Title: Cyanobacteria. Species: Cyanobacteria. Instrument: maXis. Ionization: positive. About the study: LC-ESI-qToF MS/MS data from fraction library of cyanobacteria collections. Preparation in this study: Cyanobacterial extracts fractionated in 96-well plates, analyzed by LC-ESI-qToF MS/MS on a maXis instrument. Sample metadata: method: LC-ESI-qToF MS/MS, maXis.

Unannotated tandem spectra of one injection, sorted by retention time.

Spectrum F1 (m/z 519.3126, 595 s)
{"mz": [199.060, 221.063, 222.227, 226.952, 227.132, 235.126, 249.906, 270.314, 272.780, 280.213, 367.304, 382.338, 410.429, 432.429, 479.333, 516.495, 517.310, 517.385], "int": [8047, 5977, 7197, 5122, 5366, 5122, 5000, 4878, 6343, 5732, 5732, 4878, 5366, 6221, 5244, 5610, 5122, 10000]}

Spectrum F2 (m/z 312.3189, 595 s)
{"mz": [97.069, 117.065, 126.914, 139.017, 141.071, 145.990, 160.029, 168.118, 176.975, 183.079, 264.890, 279.238, 286.711, 295.181, 299.702, 304.291, 310.141, 310.305], "int": [4320, 4241, 3200, 3360, 4081, 3121, 3200, 3041, 3360, 3521, 3041, 4320, 4001, 3200, 4802, 4001, 10000, 3521]}

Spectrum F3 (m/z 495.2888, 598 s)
{"mz": [158.960, 160.983, 201.068, 226.951, 242.288, 263.270, 271.323, 346.791, 352.078, 357.898, 360.324, 409.925, 430.919, 443.245, 452.355, 476.945, 489.823, 492.546], "int": [3134, 3267, 3068, 10000, 5668, 3001, 2933, 2933, 3601, 2933, 4601, 2867, 3001, 3068, 3068, 3068, 3933, 5866]}

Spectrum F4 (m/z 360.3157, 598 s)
{"mz": [132.964, 158.965, 186.078, 208.820, 226.951, 249.258, 256.978, 257.016, 315.040, 330.204, 331.196, 357.190, 357.875, 358.172], "int": [4127, 2644, 3096, 2451, 10000, 2322, 2903, 2386, 2515, 2386, 2710, 2515, 3291, 2386]}

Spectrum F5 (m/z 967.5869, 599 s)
{"mz": [158.969, 185.135, 191.105, 226.950, 252.879, 331.127, 362.927, 419.927, 451.361, 494.566, 495.302, 495.569, 496.303, 498.401, 565.617, 627.275, 786.464, 949.434], "int": [803, 872, 752, 1812, 752, 786, 2170, 786, 991, 2000, 10000, 1299, 3196, 906, 854, 769, 923, 786]}

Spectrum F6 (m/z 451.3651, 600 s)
{"mz": [88.001, 107.118, 184.898, 210.108, 226.251, 238.250, 256.264, 264.133, 280.814, 354.004, 355.132, 359.375, 396.244, 401.383, 413.269, 429.323, 434.834, 449.320], "int": [5492, 7039, 10000, 7324, 5631, 6899, 5209, 5070, 5916, 6475, 5631, 5209, 5492, 6620, 8447, 5631, 6056, 5492]}

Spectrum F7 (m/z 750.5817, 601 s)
{"mz": [180.089, 246.170, 277.188, 301.142, 340.060, 365.757, 370.190, 411.350, 413.267, 414.271, 417.370, 481.441, 489.290, 547.047, 709.377, 710.380, 711.380, 747.833], "int": [674, 647, 714, 1455, 647, 728, 714, 1051, 10000, 3503, 822, 674, 782, 862, 2358, 1469, 903, 849]}

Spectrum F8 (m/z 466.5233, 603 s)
{"mz": [113.134, 152.005, 158.961, 167.033, 183.066, 195.240, 212.242, 242.281, 358.440, 375.370, 409.237, 419.751, 427.144, 461.814], "int": [4544, 4673, 4934, 5063, 7139, 4544, 5582, 10000, 5063, 5582, 5192, 4805, 4544, 4673]}

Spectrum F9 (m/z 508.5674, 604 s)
{"mz": [182.092, 193.179, 194.162, 226.952, 250.885, 256.302, 271.319, 284.319, 295.157, 411.338, 445.338, 453.777, 469.799, 489.355, 490.531, 498.774, 505.347, 506.557], "int": [8419, 6666, 6666, 8073, 6666, 10000, 7368, 6666, 7897, 6845, 7191, 7544, 6845, 9301, 7720, 7015, 7191, 9471]}

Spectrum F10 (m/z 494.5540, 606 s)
{"mz": [90.975, 158.964, 171.117, 226.955, 276.144, 277.134, 282.323, 288.925, 318.796, 331.069, 337.934, 444.478, 452.363, 452.760, 478.337, 491.361, 492.296, 492.550], "int": [2527, 5000, 2472, 10000, 2692, 2472, 2582, 4835, 3023, 2912, 2857, 3352, 3682, 2966, 2527, 2527, 3517, 4943]}

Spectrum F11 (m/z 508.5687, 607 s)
{"mz": [95.087, 217.896, 229.010, 238.901, 256.050, 256.298, 304.889, 306.908, 391.007, 432.802, 447.837, 459.055, 463.097, 465.323, 470.373, 471.816, 490.554, 506.605], "int": [8933, 6428, 8393, 6786, 8035, 9109, 6428, 7144, 6786, 6968, 7326, 6968, 7144, 6610, 10000, 6968, 9290, 8751]}

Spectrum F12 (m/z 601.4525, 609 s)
{"mz": [130.154, 171.122, 184.887, 208.093, 226.953, 245.146, 259.183, 287.148, 308.233, 336.858, 359.257, 453.370, 505.866, 554.776, 585.517, 598.378, 598.879, 599.864], "int": [4153, 4814, 3870, 4814, 10000, 4342, 3775, 4153, 4720, 4342, 4909, 3870, 4436, 3775, 3775, 6795, 3964, 5000]}

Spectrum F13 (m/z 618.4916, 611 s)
{"mz": [201.169, 208.089, 287.232, 290.162, 376.282, 418.333, 460.365, 486.345, 504.686, 508.388, 516.411, 517.402, 546.441, 553.344, 600.483, 601.500, 604.598, 616.477], "int": [4635, 5000, 7724, 4545, 9269, 4908, 5362, 5089, 5728, 6090, 8360, 4727, 4727, 6179, 10000, 7184, 7184, 10000]}

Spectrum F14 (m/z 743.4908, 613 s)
{"mz": [111.111, 226.954, 227.964, 273.182, 286.920, 317.209, 321.167, 350.873, 381.336, 397.985, 407.387, 474.306, 558.172, 605.378, 605.803, 631.544, 674.657, 741.521], "int": [3955, 10000, 3880, 4251, 3955, 3805, 3805, 3805, 4251, 3805, 4626, 3581, 4177, 3805, 3805, 4030, 5820, 5371]}

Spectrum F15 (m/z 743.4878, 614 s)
{"mz": [158.961, 226.954, 242.926, 291.156, 336.830, 361.309, 456.836, 472.909, 474.913, 580.856, 605.367, 606.375, 616.253, 658.761, 675.647, 706.824, 741.518, 741.875], "int": [5933, 9326, 7292, 4070, 4577, 4239, 5170, 7033, 3983, 4577, 3983, 6019, 4916, 5170, 4407, 4239, 10000, 4239]}

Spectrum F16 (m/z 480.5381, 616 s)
{"mz": [158.966, 189.079, 211.017, 219.072, 242.278, 247.122, 256.305, 305.337, 326.269, 341.775, 367.288, 372.744, 412.338, 415.018, 445.787, 469.907, 472.733, 478.519], "int": [9595, 10000, 8162, 9385, 9798, 7960, 7757, 8575, 8162, 9595, 9182, 7960, 9385, 9182, 8162, 9385, 8364, 8364]}

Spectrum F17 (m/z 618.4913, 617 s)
{"mz": [90.977, 158.964, 220.158, 226.953, 279.208, 339.784, 351.066, 376.145, 376.284, 404.215, 516.403, 517.398, 554.412, 582.413, 600.496, 601.513, 615.414, 616.499], "int": [1821, 2178, 1927, 2035, 3284, 1964, 1892, 1927, 1964, 2070, 10000, 5070, 1892, 1927, 2643, 2928, 2249, 2035]}

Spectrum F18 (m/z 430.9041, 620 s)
{"mz": [98.131, 158.963, 161.058, 184.888, 211.154, 226.951, 229.188, 240.794, 294.940, 296.910, 303.140, 311.317, 362.927, 387.192, 393.298, 428.310, 429.334, 429.374], "int": [529, 2510, 615, 504, 554, 10000, 627, 529, 836, 664, 689, 591, 762, 554, 554, 861, 529, 2140]}

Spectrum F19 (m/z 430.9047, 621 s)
{"mz": [158.965, 178.208, 184.893, 226.953, 227.957, 228.962, 252.880, 294.953, 308.266, 312.160, 320.864, 362.929, 388.850, 428.214, 428.305, 429.287, 429.327, 429.373], "int": [845, 474, 622, 10000, 687, 789, 455, 474, 409, 483, 1012, 650, 390, 761, 696, 650, 1049, 1736]}

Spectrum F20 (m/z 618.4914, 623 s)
{"mz": [194.077, 195.218, 226.951, 228.959, 236.125, 244.172, 254.089, 390.305, 391.307, 405.344, 430.924, 431.356, 446.354, 479.360, 516.395, 517.404, 523.612, 551.342], "int": [5866, 5192, 4808, 4902, 4518, 4902, 5000, 5290, 6152, 4902, 4808, 5098, 6445, 6250, 10000, 6152, 4424, 4902]}

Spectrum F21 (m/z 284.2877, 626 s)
{"mz": [89.123, 125.133, 128.058, 133.091, 141.095, 151.074, 153.161, 159.072, 178.945, 217.121, 218.917, 235.905, 240.087, 261.728, 265.246, 267.140, 268.260, 282.163], "int": [9475, 7190, 9123, 7894, 8950, 6844, 6844, 7721, 7894, 7369, 7721, 8598, 6844, 8771, 7369, 10000, 8246, 9123]}

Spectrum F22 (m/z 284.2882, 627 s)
{"mz": [70.047, 161.966, 181.159, 216.919, 219.135, 219.173, 220.871, 221.181, 230.154, 250.822, 251.870, 267.114, 282.280], "int": [6815, 7876, 6515, 5304, 6665, 6815, 6969, 5454, 5603, 6815, 5758, 10000, 8031]}

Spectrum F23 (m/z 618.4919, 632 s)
{"mz": [226.955, 275.132, 307.131, 352.831, 376.279, 427.374, 446.361, 447.903, 463.882, 476.757, 488.369, 489.371, 494.557, 505.785, 584.352, 584.877, 600.502, 616.600], "int": [2334, 1514, 1514, 1514, 2523, 1608, 1734, 1734, 1608, 1577, 10000, 6529, 1577, 1546, 1703, 1924, 2807, 1640]}

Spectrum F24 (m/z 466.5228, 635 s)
{"mz": [158.961, 242.284, 243.289, 262.856, 275.159, 284.810, 329.235, 330.251, 340.669, 362.925, 383.324, 400.952, 401.168, 426.889, 464.448], "int": [9386, 8163, 7347, 7144, 10000, 8163, 7955, 7144, 7752, 6327, 8772, 8163, 8569, 10000, 9792]}

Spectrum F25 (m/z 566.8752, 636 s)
{"mz": [137.060, 156.982, 158.964, 191.108, 220.197, 226.951, 282.240, 294.934, 326.928, 362.928, 363.332, 430.915, 498.912, 526.449, 530.493, 531.517, 553.433, 566.867], "int": [1076, 1144, 2803, 1211, 1278, 10000, 1076, 2422, 1076, 5962, 1278, 5000, 1390, 1144, 1211, 1054, 1367, 1099]}

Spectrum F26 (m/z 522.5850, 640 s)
{"mz": [184.890, 226.955, 252.812, 270.278, 270.309, 320.862, 333.764, 363.799, 388.712, 388.847, 388.916, 444.527, 456.838, 463.179, 480.759, 520.325, 520.392, 520.582], "int": [6699, 2476, 3059, 2136, 4319, 10000, 2184, 2184, 2329, 5581, 2378, 2427, 4368, 2524, 2329, 2573, 2184, 5679]}

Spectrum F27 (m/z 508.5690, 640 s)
{"mz": [104.060, 107.970, 158.006, 209.079, 226.953, 233.794, 254.155, 256.260, 256.298, 275.119, 306.909, 314.683, 352.981, 371.181, 395.360, 439.151, 483.346, 499.391], "int": [6484, 5944, 6621, 5540, 10000, 6214, 5540, 9049, 5403, 6351, 5674, 5540, 7702, 7295, 5674, 9589, 6621, 6621]}

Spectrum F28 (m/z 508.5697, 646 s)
{"mz": [139.990, 158.966, 226.948, 256.257, 256.299, 285.098, 306.892, 317.134, 355.341, 385.430, 414.791, 426.860, 439.147, 442.850, 469.342, 471.803, 506.473, 506.559], "int": [6561, 7813, 10000, 6719, 7971, 6561, 9690, 6877, 7813, 7345, 6561, 6877, 8123, 7971, 8906, 7187, 9842, 6877]}

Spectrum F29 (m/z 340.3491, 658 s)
{"mz": [93.074, 102.090, 121.109, 126.139, 166.160, 229.104, 240.222, 242.290, 338.342, 338.717], "int": [5146, 10000, 4096, 5430, 3619, 3716, 4287, 3810, 5524, 3810]}

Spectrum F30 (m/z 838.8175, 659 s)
{"mz": [111.040, 158.818, 158.963, 226.951, 294.943, 362.923, 384.657, 430.914, 431.919, 465.006, 490.871, 544.488, 566.888, 595.903, 634.870, 702.857, 703.868, 770.870], "int": [1017, 1017, 1770, 10000, 1593, 3008, 1217, 3142, 1615, 1084, 1129, 995, 3562, 1040, 2124, 1549, 1040, 995]}
